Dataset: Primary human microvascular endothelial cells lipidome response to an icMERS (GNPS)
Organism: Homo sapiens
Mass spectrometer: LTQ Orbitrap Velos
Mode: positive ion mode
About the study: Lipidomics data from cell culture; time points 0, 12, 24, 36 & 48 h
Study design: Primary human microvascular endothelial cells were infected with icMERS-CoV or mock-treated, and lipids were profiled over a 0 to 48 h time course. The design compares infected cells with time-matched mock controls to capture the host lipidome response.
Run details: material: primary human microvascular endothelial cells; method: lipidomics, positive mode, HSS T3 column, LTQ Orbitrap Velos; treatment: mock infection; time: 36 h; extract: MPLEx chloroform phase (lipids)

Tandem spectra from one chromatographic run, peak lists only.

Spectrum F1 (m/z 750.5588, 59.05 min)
m/z	intensidad (%)
364.3209	20
390.2769	54
607.5958	50
608.7020	23
609.5966	100
652.7414	9
663.4973	56
664.5093	13
707.5735	28
732.6993	18

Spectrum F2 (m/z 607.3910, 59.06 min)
m/z	intensidad (%)
383.1420	7
439.2046	41
440.2086	3
495.2673	100
496.2702	9
551.3307	16

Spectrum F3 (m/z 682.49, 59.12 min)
m/z	intensidad (%)
319.3206	7
411.4135	23
425.4442	6
535.4948	14
549.4315	10
626.5472	11
647.7183	8
664.7068	27
665.5699	100
673.6256	11

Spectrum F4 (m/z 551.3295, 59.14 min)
m/z	intensidad (%)
383.1425	13
439.2050	57
440.2088	10
495.2680	100
496.2711	21
551.3314	7

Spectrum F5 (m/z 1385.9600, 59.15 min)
m/z	intensidad (%)
597.4446	5
723.6936	12
879.2053	6
1020.9338	46
1021.9187	30
1023.5433	11
1183.0420	100
1184.1414	49
1311.2378	5
1367.6390	10

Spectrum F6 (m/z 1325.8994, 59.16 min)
m/z	intensidad (%)
383.1368	3
439.2256	7
495.2846	30
551.3766	26
607.4391	36
663.5382	100

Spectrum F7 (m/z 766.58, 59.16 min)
m/z	intensidad (%)
361.3365	2
364.3350	3
378.3508	100
389.3557	43
390.3139	7
403.3940	3
404.4014	4
406.3168	13
625.6141	8
748.6731	18

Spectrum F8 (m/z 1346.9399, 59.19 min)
m/z	intensidad (%)
638.7286	8
639.8342	11
656.8461	41
657.7686	58
762.7444	9
981.0174	36
981.9126	17
982.5509	8
1073.8298	11
1144.0499	100

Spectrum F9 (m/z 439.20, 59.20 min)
m/z	intensidad (%)
327.0795	35
328.0830	5
383.1421	94
384.1456	17
439.2047	100

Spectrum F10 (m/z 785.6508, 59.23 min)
m/z	intensidad (%)
184.0873	100
643.6530	3
644.6741	38
725.5963	2
726.5791	2
742.6868	4
767.7424	17

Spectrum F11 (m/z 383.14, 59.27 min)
m/z	intensidad (%)
327.0787	100
328.0824	10
383.1417	17

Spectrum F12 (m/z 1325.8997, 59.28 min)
m/z	intensidad (%)
495.2623	20
496.3153	26
551.4092	20
552.3452	23
607.4163	21
608.4022	28
609.3727	15
663.4389	56
664.4857	100
665.5822	51

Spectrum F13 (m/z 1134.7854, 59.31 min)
m/z	intensidad (%)
264.2910	3
612.6784	7
630.6943	75
648.6930	10
792.7565	10
810.6309	6
954.8597	21
972.7882	11
1116.9299	100
1117.5917	3

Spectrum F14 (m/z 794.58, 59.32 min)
m/z	intensidad (%)
184.0930	22
390.4093	4
404.3605	5
405.4427	7
652.8477	4
653.6616	100
734.8040	5
735.6442	6
750.6476	4
751.6559	22

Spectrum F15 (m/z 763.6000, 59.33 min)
m/z	intensidad (%)
184.0631	100
185.0864	19
525.8251	2
578.4909	11
664.5452	9
720.5034	3

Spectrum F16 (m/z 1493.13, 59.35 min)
m/z	intensidad (%)
605.6619	100
606.6561	89
746.6907	47
747.7059	45
1352.2773	2

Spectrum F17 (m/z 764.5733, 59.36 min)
m/z	intensidad (%)
102.1278	100
103.1311	14
184.0739	11
185.0780	3
186.0782	2

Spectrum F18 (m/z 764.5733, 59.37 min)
m/z	intensidad (%)
184.0993	100
185.1356	25
405.4418	40
580.6707	92
584.7648	30
602.8485	20
605.9037	17
663.7668	22
664.6465	22
667.7869	20

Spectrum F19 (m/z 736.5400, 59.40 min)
m/z	intensidad (%)
184.0737	100
185.0773	23
186.0785	7
266.2848	30
283.2646	5
294.3157	16
295.3198	4
495.2679	14
551.3300	19
607.3922	8

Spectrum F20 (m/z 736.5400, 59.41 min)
m/z	intensidad (%)
184.0812	42
185.1122	10
266.2629	16
283.2761	8
284.2722	7
551.5632	6
595.5878	7
607.4076	9
663.4886	100
719.7044	9

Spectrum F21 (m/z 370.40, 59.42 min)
m/z	intensidad (%)
282.0568	11
300.2406	6
339.3825	4
353.4333	100
354.4207	4

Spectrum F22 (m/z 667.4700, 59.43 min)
m/z	intensidad (%)
442.2123	10
496.2722	9
497.2736	43
498.2762	100
499.2790	75
553.3380	14
554.3389	62
555.3419	75
610.3983	10
611.4046	31

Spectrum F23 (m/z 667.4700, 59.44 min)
m/z	intensidad (%)
553.3707	2
554.4307	11
555.4171	15
609.6535	5
610.4902	34
611.4593	100

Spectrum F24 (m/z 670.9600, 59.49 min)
m/z	intensidad (%)
283.3253	48
284.3050	79
285.2957	54
311.3164	60
312.3555	100
313.2656	44
397.3803	44
523.6096	46
652.9303	42
653.6741	54

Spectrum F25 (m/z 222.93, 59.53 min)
m/z	intensidad (%)
113.0842	14
127.0936	12
149.0279	17
153.1840	7
177.1049	94
182.0491	68
195.2476	8
204.1106	21
205.2152	100

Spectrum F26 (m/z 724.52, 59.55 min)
m/z	intensidad (%)
311.3221	59
361.2583	21
364.2251	100
663.5140	35
664.5178	17
665.4611	62
668.6772	10
681.4944	10
706.6600	26
707.6237	11

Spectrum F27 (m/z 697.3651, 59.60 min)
m/z	intensidad (%)
323.3451	100
340.0022	27
678.8676	4
680.3082	67

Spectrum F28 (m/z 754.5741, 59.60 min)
m/z	intensidad (%)
266.3224	5
364.3283	100
390.3293	4
391.3787	52
392.3119	27
613.6028	9
736.6376	20

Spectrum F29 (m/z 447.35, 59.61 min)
m/z	intensidad (%)
99.1287	25
141.0978	91
149.0114	8
289.1309	100
289.8102	3
307.2011	36

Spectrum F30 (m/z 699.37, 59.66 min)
m/z	intensidad (%)
305.3683	20
307.3496	10
324.3598	33
325.3847	68
340.1133	15
341.3803	6
342.0748	24
680.0306	7
681.3608	20
682.3683	100

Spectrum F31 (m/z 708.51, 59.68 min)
m/z	intensidad (%)
495.2675	17
551.3301	70
607.3929	100
663.4550	54

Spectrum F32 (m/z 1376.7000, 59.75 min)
m/z	intensidad (%)
440.1684	13
749.6681	13
909.0045	16
1008.8760	37
1010.1119	48
1011.0973	100
1012.0331	22
1173.0540	87
1173.9822	30
1359.0762	21

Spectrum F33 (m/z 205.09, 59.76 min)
m/z	intensidad (%)
102.9876	70
125.1207	94
182.1337	100

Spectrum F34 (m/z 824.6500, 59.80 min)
m/z	intensidad (%)
184.0347	100
185.0620	3
454.5447	9
641.6684	2
682.6680	3
683.6625	26
764.6372	3
765.6263	10
807.5250	3

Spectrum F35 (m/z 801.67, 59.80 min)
m/z	intensidad (%)
184.0796	100
185.0914	21
186.1120	6
660.6506	6
757.6210	8
758.6304	22
759.6724	9
782.9287	3
783.7893	21

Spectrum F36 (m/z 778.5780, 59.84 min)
m/z	intensidad (%)
184.0878	2
294.3617	3
387.3322	37
392.3136	100
392.9424	3
418.3185	2
420.3740	2
637.5811	5
734.6447	4
760.6616	14

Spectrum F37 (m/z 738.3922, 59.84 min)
m/z	intensidad (%)
117.1247	7
184.0748	8
266.2844	100
267.2877	92
294.3161	30
295.3195	14
311.2935	16
532.1945	7
559.8854	8
668.3096	8

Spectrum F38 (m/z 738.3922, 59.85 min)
m/z	intensidad (%)
267.3298	100
294.3602	37
311.3181	60
378.4306	67
482.5235	49
551.6178	25
664.6725	38
665.5381	42
695.5256	93
720.6764	77

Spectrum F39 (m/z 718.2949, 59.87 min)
m/z	intensidad (%)
184.0651	56
364.2731	6
365.1966	5
378.2328	14
379.3628	14
380.3672	6
393.3279	5
577.5635	100
699.7017	14
700.6170	14

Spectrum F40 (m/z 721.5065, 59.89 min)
m/z	intensidad (%)
184.0800	100
185.1189	10
381.4424	3
580.6174	15
587.8188	2
663.5189	5
665.7076	3
685.6763	3
686.8703	2
704.9086	27

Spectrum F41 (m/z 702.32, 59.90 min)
m/z	intensidad (%)
162.0720	6
313.2759	15
339.2896	22
415.9068	6
416.2312	6
544.4371	6
558.3059	6
576.4983	5
621.9790	6
702.3226	100

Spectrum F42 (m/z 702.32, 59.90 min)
m/z	intensidad (%)
325.7910	10
339.4034	22
364.3512	100
390.2931	39
392.3722	17
571.6581	13
646.4699	11
683.9637	41
684.7351	35
685.5557	32

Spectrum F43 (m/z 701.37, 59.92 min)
m/z	intensidad (%)
323.3344	35
342.1023	17
343.1257	12
613.5756	15
641.7941	25
643.8036	15
645.5963	15
682.8435	23
683.8148	53
684.5363	100

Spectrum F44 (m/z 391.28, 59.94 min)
m/z	intensidad (%)
71.0925	13
149.0428	100
167.0283	19
173.1276	2
205.2595	2
261.0858	12
279.1089	77
299.2911	5
317.3075	5
373.3933	4

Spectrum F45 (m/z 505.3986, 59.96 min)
m/z	intensidad (%)
123.1300	12
207.2185	8
337.3937	9
365.3792	10
379.4353	10
393.3144	10
449.3543	9
469.4843	9
487.5377	100
488.4190	7

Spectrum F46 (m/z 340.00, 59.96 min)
m/z	intensidad (%)
104.0166	8
118.9918	5
121.0194	9
124.0226	6
130.9917	66
168.9888	5
196.9837	25
218.9854	8
263.0124	7
276.0434	100

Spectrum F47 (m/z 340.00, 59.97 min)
m/z	intensidad (%)
104.0898	15
130.9989	8
197.0250	8
219.1094	8
263.0145	25
265.2530	27
276.0460	100
305.3610	7
322.3903	36
323.3177	14

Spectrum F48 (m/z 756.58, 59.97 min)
m/z	intensidad (%)
95.0855	5
184.0739	9
363.2905	10
364.2898	19
365.2696	17
366.2684	7
391.3218	49
392.3248	100
393.3281	74
615.5728	28

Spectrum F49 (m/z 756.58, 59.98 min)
m/z	intensidad (%)
364.3325	66
365.2862	73
366.2721	35
391.3770	19
392.3430	45
393.3242	40
394.3163	10
615.6188	100
737.6538	6
738.6561	29

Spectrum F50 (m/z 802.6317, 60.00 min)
m/z	intensidad (%)
184.0599	100
185.0685	7
283.2686	10
284.2476	2
309.2993	10
310.3349	2
661.7378	3
679.6788	4
759.6012	24
760.6049	17

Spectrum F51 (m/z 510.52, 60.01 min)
m/z	intensidad (%)
269.3201	2
283.3039	3
311.3620	4
325.3551	3
326.3253	6
367.4417	4
454.4883	2
491.9723	5
492.6799	38
493.5195	100

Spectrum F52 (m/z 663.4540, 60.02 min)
m/z	intensidad (%)
439.2036	14
495.2663	100
551.3295	75
607.3923	21

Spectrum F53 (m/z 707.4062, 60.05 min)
m/z	intensidad (%)
184.0902	22
321.9841	100
333.3401	25
351.3359	85
451.4214	4
651.4856	6
688.7240	7
690.2614	85
690.9385	3

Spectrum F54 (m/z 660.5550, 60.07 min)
m/z	intensidad (%)
269.2149	5
287.2436	12
313.3739	3
339.3142	76
339.9490	2
361.2751	11
625.0242	2
625.6525	17
642.9346	16
643.6585	100

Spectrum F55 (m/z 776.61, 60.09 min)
m/z	intensidad (%)
184.0865	91
385.2935	4
386.2959	6
390.2945	3
392.3408	11
591.6429	16
635.6588	15
653.7626	7
733.6304	100
758.7549	6

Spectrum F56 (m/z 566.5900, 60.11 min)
m/z	intensidad (%)
267.2749	31
268.2409	5
296.3365	21
297.3334	4
300.3462	13
310.3032	23
311.3686	5
547.9487	6
548.6344	100
549.6011	53

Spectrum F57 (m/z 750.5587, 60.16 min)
m/z	intensidad (%)
184.1801	100
185.1976	24
361.3270	32
364.3216	30
387.4527	32
390.4176	74
565.8712	17
607.7284	19
663.6202	36
732.5459	31

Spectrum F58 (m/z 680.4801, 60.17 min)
m/z	intensidad (%)
311.3235	100
328.6671	3
537.4741	12
608.5941	3
624.4418	4
644.7245	4
645.8411	5
648.8734	3
662.5758	15
663.5148	32

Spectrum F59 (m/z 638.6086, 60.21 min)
m/z	intensidad (%)
283.2638	100
311.2951	100
638.6046	42

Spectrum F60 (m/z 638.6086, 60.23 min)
m/z	intensidad (%)
283.2799	86
311.2994	100
328.3326	3
356.4079	3
620.7029	3
